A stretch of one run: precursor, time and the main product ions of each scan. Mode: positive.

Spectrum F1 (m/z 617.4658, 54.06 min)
| m/z | rel_int |
| ---: | ---: |
| 617.462 | 999 |
| 615.442 | 107 |
| 413.268 | 61 |
| 227.201 | 56 |
| 89.061 | 49 |
| 614.442 | 46 |
| 615.498 | 43 |
| 227.125 | 42 |
| 233.075 | 39 |
| 615.486 | 36 |
| 284.270 | 33 |
| 489.355 | 30 |
| 293.208 | 30 |
| 215.126 | 29 |
| 218.082 | 29 |
| 615.396 | 28 |
| 492.336 | 27 |
| 414.269 | 27 |

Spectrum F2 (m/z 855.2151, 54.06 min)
| m/z | rel_int |
| ---: | ---: |
| 855.212 | 999 |
| 357.070 | 514 |
| 355.072 | 493 |
| 356.071 | 386 |
| 299.062 | 213 |
| 431.089 | 198 |
| 371.102 | 150 |
| 223.065 | 143 |
| 300.065 | 129 |
| 358.072 | 125 |
| 372.104 | 114 |
| 429.094 | 106 |
| 301.062 | 105 |
| 297.085 | 92 |
| 224.065 | 90 |
| 373.102 | 87 |
| 432.090 | 87 |
| 430.089 | 85 |

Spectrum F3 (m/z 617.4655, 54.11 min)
| m/z | rel_int |
| ---: | ---: |
| 617.462 | 999 |
| 227.128 | 55 |
| 615.457 | 52 |
| 413.269 | 47 |
| 283.263 | 39 |
| 101.072 | 22 |
| 614.434 | 22 |
| 89.061 | 22 |
| 255.233 | 20 |
| 615.258 | 20 |
| 191.031 | 19 |
| 232.090 | 18 |
| 415.282 | 18 |
| 489.356 | 18 |
| 405.296 | 18 |
| 389.212 | 17 |
| 615.369 | 16 |
| 301.141 | 16 |

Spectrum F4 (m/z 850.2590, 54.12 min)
| m/z | rel_int |
| ---: | ---: |
| 355.071 | 999 |
| 356.072 | 348 |
| 371.102 | 329 |
| 357.068 | 229 |
| 429.091 | 228 |
| 359.030 | 228 |
| 299.062 | 207 |
| 223.064 | 194 |
| 372.103 | 121 |
| 430.092 | 120 |
| 281.052 | 108 |
| 285.010 | 100 |
| 341.020 | 91 |
| 300.064 | 81 |
| 445.122 | 74 |
| 431.089 | 73 |
| 297.084 | 68 |
| 373.100 | 68 |

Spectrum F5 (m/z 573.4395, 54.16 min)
| m/z | rel_int |
| ---: | ---: |
| 573.436 | 999 |
| 571.421 | 33 |
| 571.397 | 32 |
| 570.408 | 31 |
| 571.376 | 19 |
| 185.115 | 18 |
| 233.078 | 16 |
| 299.110 | 16 |
| 311.298 | 16 |
| 507.365 | 15 |
| 283.266 | 14 |
| 571.462 | 14 |
| 571.500 | 13 |
| 102.128 | 12 |
| 289.103 | 12 |
| 447.311 | 11 |
| 571.353 | 11 |
| 407.127 | 11 |

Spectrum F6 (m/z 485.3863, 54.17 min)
| m/z | rel_int |
| ---: | ---: |
| 485.383 | 999 |
| 483.370 | 63 |
| 415.282 | 48 |
| 116.054 | 39 |
| 101.072 | 30 |
| 358.981 | 22 |
| 229.970 | 20 |
| 90.978 | 19 |
| 315.193 | 19 |
| 375.001 | 19 |
| 447.288 | 17 |
| 416.283 | 16 |
| 351.176 | 15 |
| 213.115 | 14 |
| 233.080 | 14 |
| 293.174 | 14 |
| 483.316 | 14 |
| 442.301 | 13 |

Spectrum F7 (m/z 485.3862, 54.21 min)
| m/z | rel_int |
| ---: | ---: |
| 485.384 | 999 |
| 415.280 | 21 |
| 483.333 | 15 |
| 483.370 | 14 |
| 376.999 | 12 |
| 116.052 | 11 |
| 89.061 | 11 |
| 483.300 | 11 |
| 447.290 | 11 |
| 375.002 | 11 |
| 101.071 | 8 |
| 319.135 | 8 |
| 229.975 | 8 |
| 183.037 | 8 |
| 299.116 | 8 |
| 343.150 | 8 |
| 483.259 | 8 |
| 231.969 | 8 |

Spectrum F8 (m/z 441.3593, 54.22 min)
| m/z | rel_int |
| ---: | ---: |
| 441.357 | 999 |
| 74.097 | 20 |
| 439.340 | 17 |
| 439.232 | 13 |
| 315.157 | 13 |
| 439.194 | 11 |
| 101.072 | 11 |
| 280.762 | 10 |
| 439.266 | 10 |
| 217.106 | 9 |
| 356.197 | 8 |
| 269.135 | 8 |
| 439.318 | 8 |
| 237.108 | 8 |
| 275.106 | 8 |
| 213.011 | 8 |
| 439.361 | 8 |
| 251.125 | 7 |

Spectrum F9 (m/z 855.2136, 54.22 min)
| m/z | rel_int |
| ---: | ---: |
| 855.211 | 999 |
| 357.070 | 517 |
| 355.071 | 472 |
| 356.073 | 308 |
| 359.030 | 215 |
| 431.086 | 185 |
| 358.068 | 179 |
| 372.103 | 141 |
| 300.064 | 127 |
| 299.062 | 121 |
| 373.098 | 120 |
| 301.060 | 112 |
| 298.082 | 111 |
| 223.065 | 110 |
| 361.028 | 105 |
| 430.088 | 99 |
| 285.010 | 94 |
| 371.103 | 88 |

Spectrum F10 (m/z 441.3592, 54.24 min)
| m/z | rel_int |
| ---: | ---: |
| 441.357 | 999 |
| 439.341 | 11 |
| 81.070 | 11 |
| 217.106 | 10 |
| 439.232 | 9 |
| 303.194 | 8 |
| 191.030 | 7 |
| 371.188 | 7 |
| 74.096 | 6 |
| 193.084 | 6 |
| 317.137 | 6 |
| 357.207 | 6 |
| 309.170 | 6 |
| 253.143 | 6 |
| 439.310 | 5 |
| 123.042 | 5 |
| 299.124 | 5 |
| 439.287 | 5 |

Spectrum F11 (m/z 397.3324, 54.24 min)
| m/z | rel_int |
| ---: | ---: |
| 397.330 | 999 |
| 375.005 | 309 |
| 377.001 | 174 |
| 311.296 | 93 |
| 376.009 | 66 |
| 395.241 | 56 |
| 116.052 | 42 |
| 395.205 | 40 |
| 385.002 | 39 |
| 395.165 | 38 |
| 185.053 | 36 |
| 183.035 | 36 |
| 287.090 | 31 |
| 386.997 | 29 |
| 249.147 | 28 |
| 353.169 | 20 |
| 207.098 | 20 |
| 357.128 | 19 |

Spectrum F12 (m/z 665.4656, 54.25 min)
| m/z | rel_int |
| ---: | ---: |
| 665.461 | 999 |
| 311.295 | 564 |
| 663.472 | 548 |
| 662.491 | 205 |
| 506.354 | 186 |
| 663.512 | 152 |
| 663.417 | 147 |
| 505.352 | 138 |
| 283.266 | 132 |
| 312.299 | 120 |
| 284.267 | 119 |
| 253.070 | 98 |
| 301.142 | 93 |
| 220.019 | 89 |
| 227.129 | 85 |
| 410.227 | 85 |
| 663.539 | 83 |
| 663.559 | 81 |

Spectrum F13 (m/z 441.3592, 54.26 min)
| m/z | rel_int |
| ---: | ---: |
| 441.357 | 999 |
| 439.317 | 9 |
| 439.232 | 8 |
| 315.156 | 7 |
| 229.973 | 7 |
| 89.060 | 7 |
| 307.190 | 7 |
| 275.109 | 6 |
| 397.306 | 6 |
| 69.069 | 6 |
| 267.120 | 6 |
| 439.201 | 6 |
| 327.228 | 6 |
| 205.082 | 5 |
| 241.043 | 5 |
| 307.148 | 5 |

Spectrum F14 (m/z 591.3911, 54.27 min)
| m/z | rel_int |
| ---: | ---: |
| 589.432 | 999 |
| 591.389 | 876 |
| 211.094 | 308 |
| 589.406 | 248 |
| 589.393 | 239 |
| 480.268 | 143 |
| 209.080 | 139 |
| 335.147 | 126 |
| 479.260 | 118 |
| 383.320 | 108 |
| 477.324 | 101 |
| 535.326 | 84 |
| 503.337 | 69 |
| 588.457 | 69 |
| 205.045 | 66 |
| 109.068 | 63 |
| 378.268 | 63 |
| 589.271 | 62 |

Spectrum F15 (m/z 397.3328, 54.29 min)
| m/z | rel_int |
| ---: | ---: |
| 397.330 | 999 |
| 375.004 | 336 |
| 377.003 | 65 |
| 311.295 | 51 |
| 376.007 | 45 |
| 74.097 | 40 |
| 385.001 | 38 |
| 116.054 | 36 |
| 183.036 | 34 |
| 329.169 | 25 |
| 329.244 | 20 |
| 185.052 | 19 |
| 395.288 | 18 |
| 89.059 | 17 |
| 249.112 | 16 |
| 130.160 | 15 |
| 395.164 | 15 |
| 395.246 | 15 |

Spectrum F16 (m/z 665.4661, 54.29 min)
| m/z | rel_int |
| ---: | ---: |
| 665.463 | 999 |
| 311.296 | 513 |
| 663.464 | 500 |
| 663.446 | 298 |
| 283.264 | 257 |
| 211.096 | 169 |
| 505.350 | 135 |
| 409.223 | 122 |
| 477.362 | 116 |
| 662.498 | 104 |
| 410.225 | 99 |
| 663.410 | 97 |
| 299.122 | 97 |
| 663.377 | 89 |
| 312.297 | 79 |
| 213.114 | 72 |
| 289.152 | 72 |
| 299.112 | 68 |

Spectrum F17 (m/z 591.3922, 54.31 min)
| m/z | rel_int |
| ---: | ---: |
| 591.389 | 999 |
| 589.431 | 593 |
| 479.262 | 212 |
| 211.095 | 183 |
| 589.395 | 128 |
| 477.325 | 94 |
| 535.329 | 59 |
| 588.414 | 52 |
| 191.031 | 51 |
| 101.071 | 48 |
| 227.129 | 48 |
| 407.202 | 47 |
| 405.299 | 46 |
| 255.059 | 45 |
| 197.078 | 42 |
| 480.263 | 42 |
| 210.080 | 41 |
| 285.133 | 41 |

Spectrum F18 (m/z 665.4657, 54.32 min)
| m/z | rel_int |
| ---: | ---: |
| 665.463 | 999 |
| 663.467 | 502 |
| 311.296 | 307 |
| 663.446 | 306 |
| 283.265 | 271 |
| 662.494 | 198 |
| 409.222 | 172 |
| 211.094 | 162 |
| 477.356 | 161 |
| 309.285 | 128 |
| 478.364 | 98 |
| 312.299 | 94 |
| 505.347 | 86 |
| 237.112 | 83 |
| 663.510 | 75 |
| 211.206 | 70 |
| 663.412 | 70 |
| 455.375 | 68 |

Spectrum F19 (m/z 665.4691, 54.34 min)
| m/z | rel_int |
| ---: | ---: |
| 665.464 | 999 |
| 663.466 | 474 |
| 409.224 | 264 |
| 311.295 | 255 |
| 477.358 | 143 |
| 663.560 | 118 |
| 662.487 | 111 |
| 505.347 | 95 |
| 491.334 | 86 |
| 455.374 | 80 |
| 283.265 | 75 |
| 464.292 | 68 |
| 506.350 | 63 |
| 297.276 | 58 |
| 284.267 | 58 |
| 407.205 | 57 |
| 233.076 | 50 |
| 211.100 | 49 |

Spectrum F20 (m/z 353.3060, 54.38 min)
| m/z | rel_int |
| ---: | ---: |
| 353.303 | 999 |
| 279.095 | 829 |
| 74.097 | 586 |
| 351.180 | 563 |
| 217.081 | 557 |
| 313.199 | 250 |
| 89.062 | 237 |
| 351.219 | 230 |
| 100.076 | 224 |
| 265.141 | 218 |
| 207.101 | 215 |
| 81.018 | 183 |
| 280.098 | 170 |
| 344.012 | 157 |
| 97.067 | 154 |
| 218.189 | 150 |
| 218.094 | 144 |
| 272.105 | 141 |

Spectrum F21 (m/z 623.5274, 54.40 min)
| m/z | rel_int |
| ---: | ---: |
| 623.526 | 999 |
| 620.443 | 100 |
| 621.435 | 99 |
| 621.423 | 89 |
| 89.060 | 87 |
| 437.214 | 84 |
| 621.547 | 84 |
| 621.510 | 64 |
| 211.097 | 60 |
| 621.396 | 50 |
| 191.030 | 44 |
| 90.979 | 43 |
| 97.102 | 41 |
| 209.080 | 40 |
| 415.248 | 40 |
| 101.070 | 39 |
| 133.086 | 37 |
| 438.223 | 37 |

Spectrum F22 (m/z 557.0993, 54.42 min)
| m/z | rel_int |
| ---: | ---: |
| 443.314 | 999 |
| 555.387 | 993 |
| 555.438 | 887 |
| 235.096 | 718 |
| 89.060 | 699 |
| 487.344 | 568 |
| 74.097 | 550 |
| 429.302 | 531 |
| 102.130 | 468 |
| 299.186 | 468 |
| 213.222 | 437 |
| 555.364 | 381 |
| 315.188 | 375 |
| 389.162 | 375 |
| 555.411 | 368 |
| 172.031 | 331 |
| 263.127 | 331 |
| 491.374 | 331 |

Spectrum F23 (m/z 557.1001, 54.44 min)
| m/z | rel_int |
| ---: | ---: |
| 555.463 | 999 |
| 89.060 | 794 |
| 101.071 | 645 |
| 90.977 | 602 |
| 401.230 | 583 |
| 217.106 | 571 |
| 387.213 | 533 |
| 86.105 | 503 |
| 555.432 | 503 |
| 309.137 | 484 |
| 115.075 | 478 |
| 443.314 | 478 |
| 555.397 | 472 |
| 133.086 | 465 |
| 211.094 | 459 |
| 381.188 | 453 |
| 491.224 | 434 |
| 293.133 | 422 |

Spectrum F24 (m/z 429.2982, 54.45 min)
| m/z | rel_int |
| ---: | ---: |
| 429.297 | 999 |
| 427.305 | 244 |
| 315.121 | 178 |
| 427.339 | 135 |
| 311.294 | 128 |
| 427.245 | 114 |
| 301.142 | 109 |
| 191.029 | 66 |
| 427.227 | 51 |
| 426.324 | 49 |
| 389.193 | 47 |
| 291.196 | 46 |
| 427.201 | 42 |
| 318.136 | 39 |
| 312.300 | 37 |
| 217.105 | 36 |
| 189.014 | 35 |
| 125.096 | 34 |

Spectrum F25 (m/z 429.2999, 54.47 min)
| m/z | rel_int |
| ---: | ---: |
| 429.297 | 999 |
| 427.342 | 259 |
| 427.246 | 168 |
| 427.304 | 149 |
| 315.121 | 138 |
| 301.141 | 82 |
| 189.016 | 73 |
| 389.212 | 62 |
| 317.140 | 43 |
| 261.131 | 39 |
| 191.028 | 39 |
| 427.195 | 38 |
| 227.031 | 36 |
| 190.017 | 36 |
| 315.191 | 36 |
| 427.277 | 35 |
| 383.124 | 34 |
| 311.295 | 33 |

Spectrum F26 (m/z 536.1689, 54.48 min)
| m/z | rel_int |
| ---: | ---: |
| 299.063 | 999 |
| 281.052 | 250 |
| 300.063 | 211 |
| 344.979 | 147 |
| 301.061 | 140 |
| 359.030 | 130 |
| 239.096 | 87 |
| 225.042 | 86 |
| 415.039 | 80 |
| 211.094 | 76 |
| 345.978 | 70 |
| 533.382 | 60 |
| 74.098 | 59 |
| 471.342 | 58 |
| 111.118 | 56 |
| 149.046 | 55 |
| 533.458 | 51 |
| 302.061 | 47 |

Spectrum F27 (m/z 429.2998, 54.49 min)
| m/z | rel_int |
| ---: | ---: |
| 429.296 | 999 |
| 427.341 | 157 |
| 301.142 | 107 |
| 427.309 | 100 |
| 311.294 | 93 |
| 191.028 | 79 |
| 167.105 | 79 |
| 427.275 | 56 |
| 90.977 | 52 |
| 427.247 | 51 |
| 189.017 | 47 |
| 315.122 | 37 |
| 227.089 | 35 |
| 211.114 | 34 |
| 224.052 | 34 |
| 302.145 | 33 |
| 257.077 | 30 |
| 74.100 | 28 |

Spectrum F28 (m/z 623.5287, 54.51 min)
| m/z | rel_int |
| ---: | ---: |
| 623.525 | 999 |
| 621.423 | 101 |
| 437.215 | 85 |
| 621.544 | 73 |
| 621.507 | 64 |
| 621.396 | 51 |
| 211.094 | 51 |
| 620.446 | 45 |
| 323.185 | 35 |
| 283.267 | 34 |
| 620.413 | 31 |
| 89.061 | 30 |
| 133.086 | 28 |
| 199.095 | 27 |
| 74.098 | 25 |
| 489.280 | 25 |
| 281.176 | 25 |
| 438.218 | 24 |

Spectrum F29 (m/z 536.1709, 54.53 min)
| m/z | rel_int |
| ---: | ---: |
| 299.063 | 999 |
| 281.052 | 205 |
| 301.063 | 151 |
| 344.977 | 149 |
| 415.039 | 148 |
| 359.029 | 147 |
| 300.064 | 139 |
| 73.047 | 114 |
| 149.047 | 85 |
| 239.098 | 84 |
| 223.064 | 74 |
| 345.976 | 64 |
| 401.265 | 62 |
| 282.054 | 57 |
| 221.081 | 56 |
| 207.102 | 52 |
| 283.050 | 52 |
| 322.078 | 52 |

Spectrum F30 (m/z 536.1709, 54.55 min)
| m/z | rel_int |
| ---: | ---: |
| 299.062 | 999 |
| 281.053 | 332 |
| 300.062 | 302 |
| 344.975 | 185 |
| 359.028 | 168 |
| 301.062 | 139 |
| 345.979 | 97 |
| 282.053 | 92 |
| 360.029 | 92 |
| 239.095 | 89 |
| 415.039 | 81 |
| 149.045 | 80 |
| 207.035 | 61 |
| 302.059 | 61 |
| 101.072 | 51 |
| 225.041 | 51 |
| 326.968 | 51 |
| 534.384 | 49 |

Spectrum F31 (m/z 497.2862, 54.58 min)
| m/z | rel_int |
| ---: | ---: |
| 429.298 | 999 |
| 430.299 | 158 |
| 495.369 | 91 |
| 89.060 | 67 |
| 101.073 | 53 |
| 431.302 | 52 |
| 497.282 | 46 |
| 495.409 | 44 |
| 430.323 | 43 |
| 225.110 | 40 |
| 251.126 | 40 |

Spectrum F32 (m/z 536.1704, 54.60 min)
| m/z | rel_int |
| ---: | ---: |
| 299.063 | 999 |
| 281.052 | 303 |
| 300.064 | 192 |
| 344.979 | 176 |
| 301.062 | 143 |
| 359.028 | 132 |
| 239.095 | 127 |
| 415.038 | 115 |
| 221.085 | 102 |
| 282.051 | 90 |
| 149.046 | 84 |
| 89.060 | 73 |
| 283.054 | 70 |
| 345.981 | 64 |
| 73.047 | 63 |
| 302.065 | 62 |
| 223.062 | 59 |
| 207.034 | 52 |

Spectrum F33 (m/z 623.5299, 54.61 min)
| m/z | rel_int |
| ---: | ---: |
| 623.525 | 999 |
| 621.419 | 79 |
| 621.548 | 67 |
| 621.509 | 59 |
| 621.441 | 55 |
| 429.294 | 51 |
| 620.438 | 50 |
| 217.104 | 42 |
| 211.094 | 37 |
| 223.097 | 37 |
| 233.079 | 33 |
| 437.213 | 33 |
| 621.356 | 31 |
| 305.242 | 29 |
| 241.041 | 27 |
| 283.264 | 27 |
| 89.059 | 25 |
| 621.396 | 25 |

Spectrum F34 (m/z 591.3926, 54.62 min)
| m/z | rel_int |
| ---: | ---: |
| 591.389 | 999 |
| 479.264 | 192 |
| 589.431 | 160 |
| 480.268 | 43 |
| 429.299 | 38 |
| 457.330 | 37 |
| 211.096 | 31 |
| 589.520 | 29 |
| 589.482 | 24 |
| 209.080 | 17 |
| 85.100 | 16 |
| 589.386 | 16 |
| 210.113 | 15 |
| 535.326 | 15 |
| 536.329 | 14 |
| 265.139 | 14 |
| 267.118 | 11 |
| 423.200 | 11 |

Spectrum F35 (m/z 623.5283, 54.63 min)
| m/z | rel_int |
| ---: | ---: |
| 623.526 | 999 |
| 621.438 | 52 |
| 620.447 | 50 |
| 437.217 | 47 |
| 621.542 | 46 |
| 429.300 | 38 |
| 430.299 | 28 |
| 293.136 | 25 |
| 621.518 | 25 |
| 621.401 | 24 |
| 231.064 | 24 |
| 283.265 | 23 |
| 443.312 | 23 |
| 211.095 | 23 |
| 232.095 | 22 |
| 492.378 | 20 |
| 74.097 | 20 |
| 486.361 | 19 |

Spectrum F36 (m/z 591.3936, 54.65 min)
| m/z | rel_int |
| ---: | ---: |
| 591.389 | 999 |
| 589.431 | 279 |
| 479.263 | 166 |
| 480.268 | 58 |
| 211.092 | 40 |
| 588.422 | 31 |
| 535.326 | 29 |
| 423.199 | 23 |
| 429.292 | 23 |
| 405.192 | 22 |
| 101.072 | 19 |
| 589.386 | 18 |
| 589.482 | 18 |
| 235.093 | 18 |
| 444.381 | 16 |
| 335.150 | 16 |
| 331.178 | 16 |
| 310.311 | 15 |

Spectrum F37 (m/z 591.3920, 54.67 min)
| m/z | rel_int |
| ---: | ---: |
| 591.390 | 999 |
| 589.430 | 212 |
| 479.261 | 120 |
| 480.268 | 59 |
| 535.326 | 35 |
| 588.428 | 33 |
| 589.393 | 25 |
| 211.095 | 20 |
| 405.195 | 18 |
| 429.296 | 16 |
| 191.031 | 16 |
| 205.044 | 16 |
| 209.078 | 15 |
| 189.015 | 14 |
| 449.291 | 14 |
| 335.224 | 13 |
| 275.129 | 13 |
| 213.009 | 12 |

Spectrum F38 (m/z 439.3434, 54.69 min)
| m/z | rel_int |
| ---: | ---: |
| 439.341 | 999 |
| 437.319 | 77 |
| 437.213 | 73 |
| 437.248 | 65 |
| 339.251 | 59 |
| 303.191 | 55 |
| 397.200 | 54 |
| 71.086 | 53 |
| 299.109 | 51 |
| 329.215 | 50 |
| 181.123 | 48 |
| 233.077 | 48 |
| 213.011 | 46 |
| 295.153 | 45 |
| 315.158 | 41 |
| 355.204 | 41 |
| 395.181 | 40 |
| 101.071 | 37 |

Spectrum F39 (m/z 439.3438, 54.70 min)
| m/z | rel_int |
| ---: | ---: |
| 439.342 | 999 |
| 437.330 | 62 |
| 315.121 | 58 |
| 209.081 | 55 |
| 235.093 | 54 |
| 310.135 | 54 |
| 191.031 | 50 |
| 74.097 | 43 |
| 253.142 | 43 |
| 233.076 | 43 |
| 373.236 | 43 |
| 101.071 | 39 |
| 355.155 | 38 |
| 369.162 | 38 |
| 437.254 | 38 |
| 213.010 | 36 |
| 321.128 | 36 |
| 323.150 | 36 |

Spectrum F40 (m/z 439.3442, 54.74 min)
| m/z | rel_int |
| ---: | ---: |
| 439.342 | 999 |
| 101.071 | 98 |
| 74.096 | 91 |
| 437.290 | 74 |
| 89.059 | 69 |
| 437.303 | 67 |
| 351.216 | 54 |
| 301.074 | 52 |
| 207.136 | 49 |
| 315.122 | 47 |
| 223.095 | 45 |
| 395.186 | 45 |
| 281.134 | 44 |
| 243.061 | 44 |
| 255.059 | 44 |
| 436.308 | 44 |
| 253.104 | 42 |
| 193.082 | 42 |

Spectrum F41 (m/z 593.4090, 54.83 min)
| m/z | rel_int |
| ---: | ---: |
| 593.404 | 999 |
| 591.389 | 593 |
| 211.095 | 362 |
| 337.165 | 226 |
| 383.314 | 161 |
| 590.438 | 137 |
| 479.261 | 117 |
| 249.109 | 112 |
| 505.351 | 111 |
| 591.459 | 96 |
| 257.174 | 82 |
| 591.531 | 71 |
| 527.407 | 66 |
| 405.302 | 60 |
| 384.318 | 60 |
| 183.063 | 53 |
| 95.087 | 52 |
| 255.058 | 48 |

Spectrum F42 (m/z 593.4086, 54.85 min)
| m/z | rel_int |
| ---: | ---: |
| 593.404 | 999 |
| 591.389 | 714 |
| 211.095 | 386 |
| 591.432 | 240 |
| 479.266 | 206 |
| 337.162 | 141 |
| 383.316 | 118 |
| 505.350 | 116 |
| 590.436 | 107 |
| 405.301 | 99 |
| 315.184 | 94 |
| 591.465 | 81 |
| 135.005 | 75 |
| 249.112 | 75 |
| 338.166 | 71 |
| 227.126 | 69 |
| 591.529 | 62 |
| 480.266 | 61 |

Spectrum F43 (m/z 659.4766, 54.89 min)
| m/z | rel_int |
| ---: | ---: |
| 659.475 | 999 |
| 657.457 | 232 |
| 415.282 | 72 |
| 443.310 | 61 |
| 489.352 | 60 |
| 591.459 | 57 |
| 413.265 | 55 |
| 311.294 | 53 |
| 101.071 | 50 |
| 281.190 | 50 |
| 257.175 | 48 |
| 392.314 | 46 |
| 377.305 | 45 |
| 229.004 | 45 |
| 195.105 | 44 |
| 527.410 | 44 |
| 233.079 | 42 |
| 429.299 | 40 |

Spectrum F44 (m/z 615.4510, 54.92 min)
| m/z | rel_int |
| ---: | ---: |
| 615.445 | 999 |
| 283.265 | 517 |
| 613.432 | 366 |
| 89.061 | 123 |
| 233.076 | 99 |
| 227.200 | 95 |
| 133.086 | 81 |
| 281.249 | 76 |
| 429.296 | 73 |
| 359.146 | 66 |
| 527.337 | 64 |
| 255.232 | 58 |
| 415.281 | 58 |
| 613.405 | 54 |
| 215.127 | 52 |
| 613.512 | 49 |
| 571.452 | 47 |
| 301.210 | 46 |

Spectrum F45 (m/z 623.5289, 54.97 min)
| m/z | rel_int |
| ---: | ---: |
| 623.526 | 999 |
| 621.510 | 120 |
| 621.546 | 58 |
| 437.218 | 42 |
| 621.432 | 40 |
| 399.215 | 21 |
| 620.448 | 19 |
| 211.095 | 15 |
| 74.097 | 15 |
| 213.012 | 15 |
| 621.396 | 15 |
| 477.328 | 14 |
| 438.220 | 13 |
| 389.195 | 13 |
| 251.161 | 12 |
| 621.478 | 12 |
| 385.178 | 11 |
| 487.304 | 11 |

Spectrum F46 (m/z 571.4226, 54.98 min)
| m/z | rel_int |
| ---: | ---: |
| 571.421 | 999 |
| 569.406 | 201 |
| 283.263 | 98 |
| 311.297 | 97 |
| 89.060 | 75 |
| 133.088 | 66 |
| 569.432 | 57 |
| 241.048 | 49 |
| 569.272 | 49 |
| 487.389 | 42 |
| 303.160 | 40 |
| 568.461 | 37 |
| 569.306 | 37 |
| 503.299 | 37 |
| 233.079 | 33 |
| 528.300 | 32 |
| 569.461 | 31 |
| 301.143 | 30 |

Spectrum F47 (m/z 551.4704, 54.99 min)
| m/z | rel_int |
| ---: | ---: |
| 551.467 | 999 |
| 415.281 | 194 |
| 549.377 | 130 |
| 549.413 | 66 |
| 89.061 | 44 |
| 235.019 | 42 |
| 312.298 | 42 |
| 413.271 | 40 |
| 225.111 | 38 |
| 443.312 | 38 |
| 416.283 | 37 |
| 299.113 | 36 |
| 403.215 | 36 |
| 548.615 | 36 |
| 508.345 | 35 |
| 301.205 | 33 |
| 441.298 | 33 |
| 548.438 | 33 |

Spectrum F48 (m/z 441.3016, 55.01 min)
| m/z | rel_int |
| ---: | ---: |
| 441.297 | 999 |
| 439.335 | 386 |
| 74.097 | 266 |
| 115.088 | 234 |
| 315.156 | 197 |
| 235.169 | 171 |
| 316.161 | 162 |
| 130.159 | 160 |
| 257.079 | 160 |
| 255.058 | 154 |
| 282.103 | 141 |
| 191.029 | 139 |
| 373.237 | 132 |
| 439.231 | 132 |
| 253.111 | 128 |
| 101.070 | 123 |
| 385.000 | 123 |
| 439.312 | 121 |

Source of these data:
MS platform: maXis
Sample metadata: run type: blank
Study: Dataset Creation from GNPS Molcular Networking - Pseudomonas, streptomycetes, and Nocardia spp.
